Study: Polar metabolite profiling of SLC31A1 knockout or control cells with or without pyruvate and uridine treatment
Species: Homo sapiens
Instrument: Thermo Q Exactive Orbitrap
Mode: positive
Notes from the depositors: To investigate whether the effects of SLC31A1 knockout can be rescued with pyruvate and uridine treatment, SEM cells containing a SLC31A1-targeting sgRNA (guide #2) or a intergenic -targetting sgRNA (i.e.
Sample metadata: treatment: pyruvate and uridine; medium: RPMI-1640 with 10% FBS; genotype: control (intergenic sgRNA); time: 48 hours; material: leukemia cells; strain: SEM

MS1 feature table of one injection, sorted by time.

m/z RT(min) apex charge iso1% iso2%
349.122 8.32 1.1e5 - - -
231.047 8.34 1.7e5 - - -
288.069 8.34 1.5e5 - - -
205.118 8.34 6.9e4 - - -
584.143 8.37 1.4e5 - - -
191.102 8.37 1.1e5 - - -
431.057 8.37 9.6e4 - - -
274.056 8.37 8.3e4 - - -
416.138 8.37 6.7e4 - - -
205.082 8.37 6.1e4 - - -
306.117 8.37 5.3e4 - - -
197.056 8.39 1.3e5 - - -
376.094 8.39 1.2e5 - - -
595.112 8.39 9.1e4 - - -
412.143 8.39 7.7e4 - - -
263.123 8.39 4.7e4 - - -
394.104 8.42 3.3e5 1 18 -
512.160 8.42 1.8e5 - - -
332.096 8.42 1.5e5 - - -
300.070 8.42 6.7e4 - - -
348.139 8.42 6.4e4 - - -
310.123 8.42 6.4e4 - - -
199.060 8.42 5.8e4 - - -
320.107 8.42 5.7e4 - - -
151.086 8.42 4.0e4 - - -
107.065 8.44 3.7e5 - - -
78.067 8.44 3.2e5 - - -
132.059 8.44 2.6e5 - - -
196.073 8.44 2.0e5 - - -
310.112 8.44 1.9e5 - - -
328.103 8.44 1.4e5 - - -
333.059 8.44 1.4e5 - - -
124.073 8.44 1.2e5 - - -
460.145 8.44 9.9e4 - - -
377.069 8.44 9.7e4 - - -
184.108 8.44 5.2e4 - - -
296.096 8.47 3.1e5 - - -
363.069 8.47 2.7e5 - - -
556.147 8.47 1.1e5 - - -
196.064 8.47 1.0e5 - - -
288.054 8.47 9.0e4 - - -
211.019 8.47 7.9e4 - - -
530.171 8.47 7.7e4 - - -
338.097 8.47 7.6e4 - - -
161.165 8.47 7.0e4 - - -
88.112 8.47 6.7e4 - - -
165.051 8.47 6.4e4 - - -
332.061 8.47 5.2e4 - - -
404.128 8.47 4.6e4 - - -
444.378 8.47 4.6e4 - - -
358.113 8.49 2.3e5 - - -
524.160 8.49 2.2e5 - - -
394.132 8.49 1.7e5 - - -
218.113 8.49 1.4e5 - - -
293.010 8.49 9.0e4 - - -
165.082 8.49 8.8e4 - - -
540.156 8.49 8.2e4 - - -
385.051 8.49 8.2e4 - - -
362.072 8.49 7.3e4 - - -
357.117 8.49 6.7e4 - - -
384.092 8.49 6.6e4 - - -
160.133 8.49 6.1e4 - - -
401.212 8.49 6.0e4 - - -
170.118 8.49 6.0e4 - - -
202.180 8.49 5.6e4 - - -
305.067 8.49 5.4e4 - - -
430.133 8.49 5.0e4 - - -
281.105 8.49 4.9e4 - - -
290.268 8.49 4.3e4 - - -
110.071 8.52 4.0e5 - - -
356.098 8.52 9.6e4 - - -
322.123 8.52 9.2e4 - - -
472.145 8.52 8.4e4 - - -
510.144 8.52 8.3e4 - - -
141.139 8.52 8.0e4 - - -
306.098 8.52 6.4e4 - - -
359.058 8.52 5.7e4 - - -
164.091 8.54 3.1e5 - - -
133.063 8.54 2.7e5 - - -
176.092 8.54 2.5e5 - - -
568.147 8.54 1.5e5 - - -
365.069 8.54 1.2e5 - - -
157.074 8.54 1.1e5 - - -
290.134 8.54 9.2e4 - - -
427.098 8.54 8.0e4 - - -
542.171 8.54 6.8e4 - - -
330.128 8.54 6.7e4 - - -
250.987 8.54 5.9e4 - - -
499.215 8.54 5.8e4 - - -
182.033 8.54 5.7e4 - - -
171.185 8.54 5.1e4 - - -
175.072 8.57 2.2e5 - - -
424.143 8.57 1.4e5 - - -
420.317 8.57 7.9e4 - - -
371.040 8.57 6.9e4 - - -
86.095 8.57 6.6e4 - - -
117.076 8.57 5.6e4 - - -
445.976 8.57 5.5e4 - - -
498.144 8.57 4.7e4 - - -
135.095 8.59 3.1e5 - - -
294.109 8.59 2.7e5 - - -
164.067 8.59 2.3e5 - - -
463.087 8.59 1.7e5 - - -
251.123 8.59 1.7e5 - - -
98.983 8.59 1.3e5 - - -
375.197 8.59 1.0e5 - - -
251.112 8.59 6.0e4 - - -
154.044 8.59 5.8e4 - - -
244.092 8.59 5.2e4 - - -
666.129 8.62 2.6e5 - - -
123.040 8.62 2.1e5 - - -
258.003 8.62 1.9e5 - - -
258.132 8.62 1.6e5 - - -
133.074 8.62 1.3e5 - - -
287.075 8.62 1.1e5 - - -
432.141 8.62 8.2e4 - - -
358.071 8.62 6.5e4 - - -
433.329 8.64 8.6e4 - - -
362.082 8.64 6.9e4 - - -
329.004 8.64 6.2e4 - - -
482.148 8.64 6.2e4 - - -
259.107 8.67 3.7e5 - - -
98.984 8.67 1.6e5 - - -
71.073 8.67 1.2e5 - - -
132.072 8.67 1.2e5 - - -
132.024 8.67 1.2e5 - - -
526.139 8.67 1.1e5 - - -
379.133 8.67 9.6e4 - - -
71.072 8.67 7.3e4 - - -
189.196 8.69 3.8e5 - - -
442.127 8.69 3.3e5 - - -
480.114 8.69 2.3e5 - - -
367.036 8.69 2.0e5 - - -
86.096 8.69 1.7e5 - - -
316.064 8.69 8.4e4 - - -
373.053 8.72 3.9e5 - - -
319.062 8.72 3.8e5 - - -
368.097 8.72 3.7e5 - - -
291.068 8.72 3.2e5 - - -
333.064 8.72 2.5e5 - - -
403.083 8.72 2.0e5 - - -
230.027 8.72 2.0e5 - - -
398.127 8.72 1.9e5 - - -
315.068 8.72 1.9e5 - - -
362.107 8.72 1.6e5 - - -
276.090 8.72 1.6e5 - - -
552.101 8.72 1.5e5 - - -
350.106 8.72 1.3e5 - - -
131.081 8.72 1.3e5 - - -
338.085 8.72 1.3e5 - - -
431.077 8.72 1.3e5 - - -
351.071 8.72 9.9e4 - - -
134.081 8.72 9.9e4 - - -
344.096 8.72 9.1e4 - - -
190.050 8.72 8.6e4 - - -
271.043 8.72 8.2e4 - - -
378.101 8.72 8.1e4 - - -
194.054 8.72 7.8e4 - - -
475.046 8.72 7.7e4 - - -
301.065 8.72 6.9e4 - - -
127.020 8.72 6.3e4 - - -
478.082 8.72 5.9e4 - - -
258.121 8.74 3.6e5 - - -
275.076 8.74 3.6e5 - - -
433.107 8.74 2.5e5 - - -
261.059 8.74 2.4e5 - - -
289.053 8.74 1.9e5 - - -
304.065 8.74 1.8e5 - - -
284.097 8.74 1.7e5 - - -
282.081 8.74 1.4e5 - - -
295.084 8.74 1.4e5 - - -
321.079 8.74 1.4e5 - - -
285.058 8.74 1.3e5 - - -
290.086 8.74 1.2e5 - - -
523.048 8.74 1.1e5 - - -
201.050 8.74 1.1e5 - - -
401.068 8.74 1.1e5 - - -
431.092 8.74 8.3e4 - - -
387.089 8.74 7.8e4 - - -
331.112 8.74 5.6e4 - - -
250.105 8.74 5.5e4 - - -
178.071 8.77 4.0e5 - - -
351.009 8.77 3.4e5 - - -
399.011 8.77 3.1e5 - - -
148.004 8.77 3.0e5 - - -
292.113 8.77 3.0e5 - - -
249.060 8.77 2.6e5 - - -
405.098 8.77 2.6e5 - - -
208.081 8.77 2.2e5 - - -
312.092 8.77 2.1e5 - - -
408.111 8.77 2.1e5 - - -
306.081 8.77 2.1e5 - - -
314.107 8.77 1.9e5 - - -
307.065 8.77 1.7e5 - - -
267.118 8.77 1.7e5 - - -
773.069 8.77 1.6e5 - - -
230.078 8.77 1.5e5 - - -
611.081 8.77 1.5e5 - - -
398.031 8.77 1.5e5 - - -
143.048 8.77 1.4e5 - - -
